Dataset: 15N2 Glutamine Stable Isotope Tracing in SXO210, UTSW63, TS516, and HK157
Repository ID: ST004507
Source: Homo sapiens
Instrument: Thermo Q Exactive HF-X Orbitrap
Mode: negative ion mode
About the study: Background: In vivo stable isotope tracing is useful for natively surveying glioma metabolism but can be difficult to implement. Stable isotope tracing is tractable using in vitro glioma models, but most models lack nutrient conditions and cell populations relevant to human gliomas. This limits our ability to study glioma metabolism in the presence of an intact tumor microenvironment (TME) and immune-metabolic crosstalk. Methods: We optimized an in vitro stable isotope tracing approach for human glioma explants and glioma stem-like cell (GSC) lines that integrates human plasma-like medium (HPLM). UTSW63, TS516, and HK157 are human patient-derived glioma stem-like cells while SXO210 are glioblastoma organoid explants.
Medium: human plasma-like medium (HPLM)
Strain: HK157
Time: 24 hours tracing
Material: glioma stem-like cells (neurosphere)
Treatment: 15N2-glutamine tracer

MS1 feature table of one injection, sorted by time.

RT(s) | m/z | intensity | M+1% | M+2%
726 | 278.981 | 1.4e5 | - | -
726 | 187.097 | 3.7e4 | - | -
726 | 278.986 | 3.3e4 | - | -
727 | 172.970 | 2.4e5 | - | -
727 | 138.910 | 7.5e4 | - | -
727 | 176.895 | 7.1e4 | - | -
727 | 352.857 | 3.9e4 | - | -
729 | 273.883 | 4.2e5 | 13 | -
729 | 118.927 | 2.8e5 | - | -
729 | 116.952 | 2.1e5 | - | -
729 | 116.905 | 1.6e5 | - | -
729 | 134.047 | 7.5e4 | - | -
729 | 119.037 | 3.7e4 | - | -
730 | 192.911 | 5.7e5 | - | -
730 | 350.860 | 2.4e5 | - | -
730 | 114.980 | 9.1e4 | - | -
730 | 216.853 | 7.5e4 | - | -
730 | 220.913 | 5.6e4 | - | -
730 | 135.894 | 5.2e4 | - | -
730 | 236.887 | 5.2e4 | - | -
730 | 132.900 | 3.2e4 | - | -
731 | 134.894 | 5.7e5 | - | -
731 | 136.891 | 1.7e5 | - | -
731 | 270.888 | 1.1e5 | - | -
731 | 316.890 | 7.3e4 | - | -
731 | 99.009 | 4.5e4 | - | -
731 | 384.985 | 4.5e4 | - | -
731 | 290.893 | 3.3e4 | - | -
731 | 194.890 | 3.2e4 | - | -
732 | 154.948 | 2.9e5 | - | -
732 | 196.904 | 1.4e5 | - | -
732 | 115.920 | 5.0e4 | - | -
732 | 270.942 | 4.5e4 | - | -
732 | 178.934 | 4.3e4 | - | -
732 | 428.837 | 3.4e4 | - | -
733 | 274.880 | 1.2e5 | - | -
734 | 351.860 | 6.4e4 | - | -
734 | 98.967 | 3.9e4 | - | -
734 | 198.931 | 3.6e4 | - | -
734 | 171.066 | 3.5e4 | - | -
734 | 193.911 | 3.5e4 | - | -
736 | 141.048 | 4.3e4 | - | -
737 | 99.006 | 5.1e5 | - | -
737 | 76.970 | 1.5e5 | - | -
737 | 156.921 | 3.4e4 | - | -
737 | 292.916 | 3.2e4 | - | -
738 | 132.982 | 3.5e4 | - | -
743 | 140.986 | 4.5e4 | - | -
743 | 174.962 | 3.6e4 | - | -
744 | 125.001 | 3.1e4 | - | -
745 | 168.986 | 5.5e4 | - | -
745 | 141.013 | 3.4e4 | - | -
747 | 378.879 | 3.6e4 | - | -
747 | 99.008 | 3.3e4 | - | -
747 | 87.047 | 3.3e4 | - | -
750 | 112.937 | 5.7e4 | - | -
751 | 305.023 | 5.3e4 | - | -
752 | 173.082 | 3.2e4 | - | -
753 | 141.020 | 3.5e4 | - | -
753 | 184.984 | 3.3e4 | - | -
756 | 176.010 | 1.5e5 | - | -
756 | 654.846 | 3.4e4 | - | -
757 | 126.019 | 3.7e4 | - | -
757 | 98.949 | 3.5e4 | - | -
757 | 418.901 | 3.1e4 | - | -
758 | 385.111 | 5.9e4 | - | -
758 | 141.048 | 5.1e4 | - | -
758 | 96.977 | 3.6e4 | - | -
758 | 73.041 | 3.3e4 | - | -
760 | 87.020 | 4.0e4 | - | -
761 | 588.817 | 4.8e4 | - | -
763 | 74.033 | 3.9e4 | - | -
764 | 136.999 | 1.1e5 | - | -
764 | 538.860 | 3.7e4 | - | -
765 | 117.009 | 9.4e4 | - | -
765 | 237.091 | 4.7e4 | - | -
765 | 176.994 | 3.3e4 | - | -
766 | 118.009 | 3.2e4 | - | -
768 | 204.005 | 5.4e5 | 10 | -
768 | 160.015 | 3.8e5 | - | -
768 | 209.934 | 4.9e4 | - | -
770 | 240.051 | 4.5e5 | 9 | -
770 | 384.959 | 6.5e4 | - | -
770 | 440.008 | 6.3e4 | - | -
770 | 461.990 | 4.1e4 | - | -
770 | 114.936 | 3.2e4 | - | -
771 | 342.044 | 5.1e5 | 11 | -
771 | 110.024 | 2.9e5 | - | -
771 | 358.018 | 2.2e5 | 11 | -
771 | 321.059 | 1.9e5 | - | -
771 | 111.009 | 1.5e5 | - | -
771 | 380.000 | 1.4e5 | - | -
771 | 364.026 | 1.3e5 | 16 | -
771 | 401.982 | 1.1e5 | - | -
771 | 303.049 | 1.0e5 | - | -
771 | 159.527 | 8.1e4 | - | -
771 | 284.041 | 7.0e4 | - | -
771 | 216.051 | 5.2e4 | - | -
771 | 241.048 | 5.2e4 | - | -
771 | 343.041 | 4.6e4 | - | -
